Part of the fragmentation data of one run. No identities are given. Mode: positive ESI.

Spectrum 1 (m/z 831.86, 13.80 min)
250.88 5
266.74 18
268.83 7
269.51 4
280.93 5
284.56 26
297.72 9
298.48 60
327.64 7
340.97 6
354.77 100
358.36 17
384.67 4
386.24 9
414.37 5
428.66 12
502.79 9
586.03 4
769.73 13
787.03 4
810.71 4
814.39 4

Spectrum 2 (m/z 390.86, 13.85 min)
111.57 1
112.57 3
148.89 100
165.97 3
166.66 47
180.72 2
259.68 5
260.44 11
278.59 72

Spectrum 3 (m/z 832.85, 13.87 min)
248.72 7
266.80 11
268.73 7
280.82 15
284.61 21
298.47 27
299.46 7
342.53 5
344.49 5
354.77 100
355.74 19
358.33 17
359.39 6
372.60 7
385.76 3
400.73 4
414.50 3
428.66 10
429.62 3
502.58 18
503.73 6
576.66 4

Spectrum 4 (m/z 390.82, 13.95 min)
112.67 6
148.07 1
148.90 100
163.02 2
166.66 37
180.47 2
259.78 3
260.40 15
277.88 2
278.60 65
316.95 3

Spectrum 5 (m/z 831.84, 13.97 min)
250.97 5
266.68 21
268.70 18
280.89 9
284.64 30
296.48 3
298.50 19
344.35 5
354.76 100
356.99 3
358.55 5
368.36 3
386.22 11
414.73 7
428.87 9
446.00 5
502.18 6
502.83 13
677.19 7
793.36 2
813.24 3
832.02 8

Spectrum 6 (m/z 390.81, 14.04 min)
112.40 6
148.87 100
149.50 1
162.82 1
165.50 2
166.63 53
180.46 2
260.35 23
278.62 84
390.85 2

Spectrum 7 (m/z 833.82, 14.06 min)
266.78 8
268.11 9
269.62 5
284.67 36
285.63 7
298.42 33
299.42 19
300.62 7
312.82 8
324.90 8
354.78 100
355.81 77
356.79 27
358.31 23
373.52 5
386.60 11
414.70 5
416.66 5
428.58 11
429.75 17
502.56 8
503.58 10

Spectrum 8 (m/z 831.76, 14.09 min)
266.73 16
268.86 50
280.96 9
281.74 8
284.60 30
296.96 10
298.46 92
325.28 9
354.76 100
358.54 38
370.24 15
371.64 12
372.35 19
384.65 12
428.50 30
576.64 10
659.15 6
733.22 5
738.42 12
742.06 5
776.07 7
814.29 12

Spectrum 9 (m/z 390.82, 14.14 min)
112.54 3
120.89 2
148.89 100
150.26 2
162.74 1
166.63 61
259.35 3
260.47 24
277.85 3
278.65 88
359.93 1
384.50 2

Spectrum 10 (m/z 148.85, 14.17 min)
72.87 1
102.50 1
105.62 6
106.82 2
115.05 4
116.51 100
120.95 2
129.92 6
134.40 45
135.60 4
148.79 72

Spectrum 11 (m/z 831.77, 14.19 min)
266.69 13
268.82 17
284.55 13
297.65 11
298.48 44
312.61 5
325.05 5
344.36 8
354.79 100
358.30 38
372.26 6
385.91 4
414.66 5
428.70 29
502.69 20
576.70 10
644.56 9
720.49 10
755.29 6
767.74 5
788.35 10
818.53 10

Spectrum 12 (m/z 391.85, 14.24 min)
112.06 2
112.74 3
148.87 100
149.78 2
162.83 2
166.65 61
180.72 3
258.17 1
260.30 33
277.20 2
278.55 95
279.54 2

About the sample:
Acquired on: LCQ Advantage
Study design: Pseudomonas aeruginosa PA14 was grown with or without the bile acid taurolithocholic acid (TLCA) to see how it alters specialized metabolism. Extracts were separated into fractions A-G and analysed by tandem MS, with media-only and media plus TLCA controls.
Run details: treatment: untreated; run type: medium control
Dataset: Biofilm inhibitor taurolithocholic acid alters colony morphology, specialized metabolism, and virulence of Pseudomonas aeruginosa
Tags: Bile acids, biofilms, taurolithocholic acid
